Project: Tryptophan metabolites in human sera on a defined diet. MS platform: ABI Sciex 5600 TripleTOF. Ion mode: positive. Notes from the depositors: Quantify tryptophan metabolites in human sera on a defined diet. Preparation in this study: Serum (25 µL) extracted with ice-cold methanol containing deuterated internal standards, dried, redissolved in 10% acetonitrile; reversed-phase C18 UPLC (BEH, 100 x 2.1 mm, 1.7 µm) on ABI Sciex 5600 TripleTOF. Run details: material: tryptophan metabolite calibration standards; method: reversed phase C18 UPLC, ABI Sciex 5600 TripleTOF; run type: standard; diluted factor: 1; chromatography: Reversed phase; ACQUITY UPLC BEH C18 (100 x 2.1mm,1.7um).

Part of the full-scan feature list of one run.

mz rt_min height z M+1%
121.040 7.02 1.7e2 - -
121.112 7.02 1.7e2 - -
176.997 7.02 1.7e2 - -
413.319 7.02 1.7e2 - -
125.998 7.02 1.7e2 - -
146.946 7.02 1.5e2 - -
119.968 7.02 1.5e2 - -
172.119 7.02 1.5e2 - -
120.093 7.02 1.4e2 - -
271.296 7.02 1.4e2 - -
121.076 7.02 1.1e2 - -
131.945 7.02 1.1e2 - -
137.076 7.02 1.0e2 - -
124.051 7.02 9.9e1 - -
197.933 7.02 9.7e1 - -
234.889 7.02 9.1e1 - -
213.948 7.02 8.7e1 - -
211.132 7.02 8.6e1 - -
281.086 7.02 7.4e1 - -
95.057 7.02 7.2e1 - -
156.906 7.02 6.9e1 - -
105.043 7.02 6.7e1 - -
133.943 7.06 1.7e2 - -
171.099 7.06 1.3e2 - -
201.033 7.06 1.2e2 - -
210.963 7.06 7.2e1 - -
181.142 7.06 4.9e1 - -
170.114 7.06 4.6e1 - -
70.070 7.06 3.7e1 - -
104.964 7.09 1.3e2 - -
223.933 7.09 1.2e2 - -
153.073 7.09 1.1e2 - -
207.198 7.09 1.1e2 - -
176.991 7.09 1.0e2 - -
107.095 7.09 9.2e1 - -
132.016 7.09 8.2e1 - -
167.087 7.09 7.6e1 - -
143.004 7.09 7.3e1 - -
201.911 7.09 5.8e1 - -
216.151 7.09 4.9e1 - -
137.978 7.13 4.9e1 - -
241.912 7.17 1.8e2 - -
223.089 7.17 1.7e2 - -
270.312 7.17 1.1e2 - -
221.987 7.17 9.7e1 - -
130.020 7.17 8.9e1 - -
161.982 7.17 7.0e1 - -
169.105 7.25 9.5e1 - -
191.959 7.29 1.3e2 - -
82.020 7.29 6.7e1 - -
100.121 7.29 6.7e1 - -
237.966 7.29 4.9e1 - -
159.059 7.29 3.4e1 - -
237.970 7.32 2.3e2 - -
104.017 7.32 2.3e2 - -
193.938 7.32 2.1e2 - -
138.001 7.32 2.0e2 - -
158.171 7.32 2.0e2 - -
131.131 7.32 2.0e2 - -
191.956 7.32 1.9e2 - -
91.062 7.32 1.8e2 - -
113.118 7.32 1.8e2 - -
145.063 7.32 1.7e2 - -
200.151 7.32 1.6e2 - -
156.116 7.32 1.6e2 - -
113.045 7.32 1.5e2 - -
132.976 7.32 1.4e2 - -
207.123 7.32 1.4e2 - -
237.940 7.32 1.4e2 - -
201.101 7.32 1.4e2 - -
195.970 7.32 1.4e2 - -
167.125 7.32 1.3e2 - -
158.099 7.32 1.2e2 - -
135.059 7.32 1.2e2 - -
98.069 7.32 1.2e2 - -
144.011 7.32 1.2e2 - -
135.006 7.32 1.1e2 - -
197.982 7.32 9.7e1 - -
189.149 7.32 9.5e1 - -
93.078 7.32 9.3e1 - -
87.051 7.32 9.0e1 - -
91.018 7.32 6.6e1 - -
88.120 7.32 6.5e1 - -
135.130 7.32 6.4e1 - -
223.933 7.36 1.2e2 - -
175.058 7.36 5.5e1 - -
234.890 7.40 1.2e2 - -
290.894 7.40 1.1e2 - -
260.921 7.40 9.7e1 - -
197.138 7.40 7.2e1 - -
150.042 7.40 5.9e1 - -
125.108 7.44 1.1e2 - -
207.972 7.44 1.1e2 - -
197.106 7.44 7.9e1 - -
259.922 7.52 7.1e1 - -
67.033 7.52 5.3e1 - -
267.156 7.55 1.0e2 - -
221.145 7.55 9.0e1 - -
320.942 7.55 8.8e1 - -
200.096 7.55 8.5e1 - -
76.938 7.59 5.4e1 - -
302.183 7.63 2.2e2 - -
160.975 7.63 2.0e2 - -
127.973 7.63 2.0e2 - -
101.950 7.63 2.0e2 - -
99.958 7.63 1.9e2 - -
229.169 7.63 1.9e2 - -
218.049 7.63 1.7e2 - -
246.890 7.63 1.6e2 - -
293.891 7.63 1.5e2 - -
239.190 7.63 1.5e2 - -
241.916 7.63 1.4e2 - -
176.996 7.63 1.3e2 - -
253.209 7.63 1.2e2 - -
171.097 7.63 1.2e2 - -
227.161 7.63 1.2e2 - -
151.938 7.63 1.1e2 - -
141.083 7.63 1.1e2 - -
186.133 7.63 1.1e2 - -
223.094 7.63 1.0e2 - -
183.122 7.63 1.0e2 - -
133.041 7.63 1.0e2 - -
192.971 7.63 1.0e2 - -
355.157 7.63 9.8e1 - -
154.104 7.63 9.3e1 - -
239.266 7.63 8.5e1 - -
217.185 7.63 6.8e1 - -
188.073 7.67 7.4e1 - -
131.130 7.67 6.7e1 - -
125.977 7.71 2.1e2 - -
203.076 7.71 1.8e2 - -
279.130 7.71 1.7e2 - -
143.049 7.71 1.7e2 - -
185.113 7.71 1.6e2 - -
167.092 7.71 1.6e2 - -
209.106 7.71 1.5e2 - -
223.159 7.71 1.3e2 - -
144.999 7.71 1.2e2 - -
370.882 7.71 1.1e2 - -
142.101 7.71 1.1e2 - -
132.116 7.71 9.4e1 - -
153.069 7.71 9.4e1 - -
127.986 7.71 9.3e1 - -
147.967 7.71 8.5e1 - -
148.950 7.71 8.1e1 - -
131.943 7.71 7.6e1 - -
230.126 7.71 6.7e1 - -
98.992 7.75 1.3e2 - -
87.948 7.75 1.3e2 - -
109.076 7.75 9.2e1 - -
53.943 7.75 5.6e1 - -
130.100 7.75 5.3e1 - -
183.099 7.78 2.3e2 - -
147.128 7.78 1.7e2 - -
100.941 7.78 1.4e2 - -
182.106 7.78 1.3e2 - -
158.020 7.78 9.8e1 - -
184.153 7.78 7.9e1 - -
120.092 7.78 6.8e1 - -
141.999 7.82 9.1e1 - -
123.110 7.82 6.2e1 - -
139.053 7.86 1.3e2 - -
138.071 7.86 9.4e1 - -
195.123 7.94 8.0e1 - -
161.113 7.94 8.0e1 - -
137.109 7.94 7.0e1 - -
135.093 7.94 6.4e1 - -
105.042 7.94 6.1e1 - -
261.160 7.98 1.8e2 - -
225.936 7.98 1.2e2 - -
157.078 7.98 1.1e2 - -
197.934 7.98 1.0e2 - -
170.116 7.98 1.0e2 - -
191.957 7.98 9.8e1 - -
137.978 7.98 9.0e1 - -
196.935 7.98 8.0e1 - -
230.917 7.98 6.5e1 - -
95.058 7.98 5.9e1 - -
187.980 8.01 9.6e1 - -
195.969 8.01 8.3e1 - -
149.074 8.05 2.2e2 - -
220.137 8.05 2.0e2 - -
187.081 8.05 1.7e2 - -
171.168 8.05 1.6e2 - -
160.980 8.05 1.6e2 - -
151.128 8.05 1.6e2 - -
158.018 8.05 1.4e2 - -
199.191 8.05 1.3e2 - -
134.084 8.05 1.2e2 - -
108.971 8.05 1.2e2 - -
128.083 8.05 9.8e1 - -
121.040 8.05 9.6e1 - -
175.056 8.05 9.0e1 - -
201.033 8.05 8.3e1 - -
177.075 8.05 8.2e1 - -
127.986 8.05 8.0e1 - -
86.948 8.05 7.3e1 - -
186.133 8.05 7.1e1 - -
96.668 8.05 6.7e1 - -
121.977 8.05 6.5e1 - -
88.082 8.05 5.0e1 - -
185.983 8.05 5.0e1 - -
237.139 8.09 1.7e2 - -
105.079 8.09 6.7e1 - -
114.066 8.09 5.5e1 - -
113.071 8.09 4.4e1 - -
196.909 8.13 2.2e2 - -
218.956 8.13 2.2e2 - -
206.048 8.13 2.0e2 - -
186.005 8.13 1.9e2 - -
123.093 8.13 1.9e2 - -
235.196 8.13 1.9e2 - -
355.116 8.13 1.8e2 - -
241.134 8.13 1.7e2 - -
201.111 8.13 1.7e2 - -
245.909 8.13 1.7e2 - -
132.000 8.13 1.6e2 - -
105.964 8.13 1.6e2 - -
225.940 8.13 1.6e2 - -
111.054 8.13 1.5e2 - -
181.141 8.13 1.4e2 - -
139.090 8.13 1.3e2 - -
163.130 8.13 1.2e2 - -
112.051 8.13 1.1e2 - -
93.077 8.13 1.1e2 - -
163.093 8.13 9.9e1 - -
141.995 8.13 9.8e1 - -
118.974 8.13 9.5e1 - -
278.940 8.13 9.4e1 - -
143.096 8.13 9.3e1 - -
175.129 8.13 8.6e1 - -
68.998 8.17 1.1e2 - -
70.070 8.17 4.2e1 - -
215.150 8.21 1.8e2 - -
201.095 8.21 1.4e2 - -
96.053 8.21 1.2e2 - -
138.143 8.21 1.1e2 - -
145.064 8.21 1.1e2 - -
201.910 8.21 6.5e1 - -
129.983 8.24 2.1e2 - -
246.892 8.24 1.0e2 - -
234.889 8.24 8.7e1 - -
116.937 8.24 8.2e1 - -
67.032 8.24 6.7e1 - -
217.886 8.28 2.4e2 - -
367.350 8.28 2.1e2 - -
209.141 8.28 1.9e2 - -
132.079 8.28 1.9e2 - -
301.182 8.28 1.8e2 - -
158.097 8.28 1.7e2 - -
130.099 8.28 1.6e2 - -
154.982 8.28 1.5e2 - -
180.129 8.28 1.5e2 - -
372.148 8.28 1.4e2 - -
140.983 8.28 1.4e2 - -
290.893 8.28 1.3e2 - -
123.129 8.28 1.2e2 - -
215.916 8.28 1.2e2 - -
265.136 8.28 1.2e2 - -
81.943 8.28 1.1e2 - -
132.115 8.28 1.1e2 - -
204.992 8.28 1.1e2 - -
156.118 8.28 1.0e2 - -
141.084 8.28 7.6e1 - -
88.120 8.28 7.3e1 - -
276.944 8.28 6.9e1 - -
85.001 8.32 1.4e2 - -
74.943 8.32 8.7e1 - -
57.938 8.32 7.8e1 - -
211.166 8.36 2.4e2 - -
102.963 8.36 2.2e2 - -
176.992 8.36 2.0e2 - -
119.968 8.36 2.0e2 - -
171.098 8.36 1.9e2 - -
253.212 8.36 1.8e2 - -
195.124 8.36 1.8e2 - -
221.179 8.36 1.8e2 - -
91.062 8.36 1.7e2 - -
126.067 8.36 1.6e2 - -
218.131 8.36 1.5e2 - -
184.981 8.36 1.4e2 - -
251.155 8.36 1.4e2 - -
201.029 8.36 1.3e2 - -
209.963 8.36 1.3e2 - -
102.100 8.36 1.3e2 - -
122.092 8.36 1.3e2 - -
219.923 8.36 1.1e2 - -
268.136 8.36 1.0e2 - -
169.116 8.36 9.4e1 - -
142.101 8.36 9.0e1 - -
244.913 8.36 8.9e1 - -
223.091 8.36 8.5e1 - -
169.141 8.36 7.9e1 - -
295.187 8.36 6.3e1 - -
116.082 8.36 6.1e1 - -
86.948 8.36 4.6e1 - -
279.127 8.40 2.0e2 - -
125.977 8.40 1.9e2 - -
371.360 8.40 1.3e2 - -
132.975 8.40 1.2e2 - -
191.956 8.40 1.2e2 - -
144.998 8.40 1.0e2 - -
186.004 8.40 9.9e1 - -
135.940 8.40 9.6e1 - -
102.022 8.40 7.0e1 - -
56.015 8.40 6.7e1 - -
80.003 8.40 6.7e1 - -
87.931 8.40 6.5e1 - -
207.197 8.40 6.2e1 - -
199.193 8.40 5.9e1 - -
97.073 8.40 4.1e1 - -
87.051 8.40 4.0e1 - -
61.011 8.47 1.3e2 - -
79.005 8.47 1.2e2 - -
309.267 8.47 1.1e2 - -
83.056 8.47 9.0e1 - -
101.068 8.47 6.9e1 - -
74.065 8.47 6.6e1 - -
131.965 8.51 2.3e2 - -
125.980 8.51 1.9e2 - -
91.513 8.51 1.7e2 - -
177.112 8.51 1.6e2 - -
165.109 8.51 1.6e2 - -
226.112 8.51 1.5e2 - -
109.111 8.51 1.3e2 - -
132.015 8.51 1.1e2 - -
133.041 8.51 7.0e1 - -
95.961 8.51 6.6e1 - -
184.136 8.55 1.7e2 - -
82.020 8.55 8.4e1 - -
189.981 8.55 7.0e1 - -
218.892 8.59 2.2e2 - -
103.965 8.59 1.7e2 - -
115.099 8.59 1.6e2 - -
138.068 8.59 1.6e2 - -
239.155 8.59 1.4e2 - -
227.165 8.59 1.2e2 - -
98.069 8.59 1.2e2 - -
213.948 8.59 1.1e2 - -
148.993 8.59 1.1e2 - -
207.125 8.59 1.1e2 - -
217.029 8.59 1.0e2 - -
132.115 8.59 9.0e1 - -
201.913 8.59 8.3e1 - -
277.174 8.59 8.1e1 - -
111.128 8.59 6.6e1 - -
143.122 8.63 1.3e2 - -
358.244 8.63 1.3e2 - -
305.191 8.63 1.2e2 - -
241.913 8.63 1.1e2 - -
128.081 8.63 1.0e2 - -
141.107 8.63 8.2e1 - -
148.951 8.63 7.7e1 - -
150.041 8.63 5.1e1 - -
257.168 8.66 1.0e2 - -
167.099 8.66 8.7e1 - -
95.057 8.66 6.1e1 - -
197.141 8.74 1.0e2 - -
170.106 8.74 1.0e2 - -
224.095 8.78 8.1e1 - -
137.075 8.82 1.1e2 - -
199.117 8.82 1.1e2 - -
206.047 8.82 1.1e2 - -
185.114 8.82 9.6e1 - -
207.159 8.82 9.6e1 - -
311.185 8.82 9.4e1 - -
260.967 8.82 8.6e1 - -
155.123 8.82 8.4e1 - -
187.980 8.82 8.0e1 - -
161.112 8.82 7.8e1 - -
260.920 8.86 1.1e2 - -
218.953 8.86 1.1e2 - -
305.197 8.86 1.1e2 - -
163.958 8.86 1.0e2 - -
265.898 8.86 8.9e1 - -
234.890 8.86 8.7e1 - -
141.998 8.86 8.0e1 - -
120.093 8.86 7.7e1 - -
171.080 8.86 7.5e1 - -
241.282 8.89 2.2e2 - -
153.107 8.89 1.6e2 - -
116.982 8.89 1.5e2 - -
261.159 8.89 1.3e2 - -
183.122 8.89 1.1e2 - -
246.892 8.89 1.1e2 - -
188.075 8.89 1.0e2 - -
196.934 8.89 9.7e1 - -
186.243 8.89 9.2e1 - -
151.091 8.89 8.7e1 - -
201.989 8.89 7.3e1 - -
131.943 8.89 6.5e1 - -
230.916 8.89 5.9e1 - -
189.029 8.89 5.3e1 - -
177.078 8.93 1.6e2 - -
132.974 8.93 1.5e2 - -
218.135 8.93 1.5e2 - -
155.019 8.93 1.5e2 - -
176.995 8.93 1.4e2 - -
155.097 8.93 1.3e2 - -
213.140 8.93 1.2e2 - -
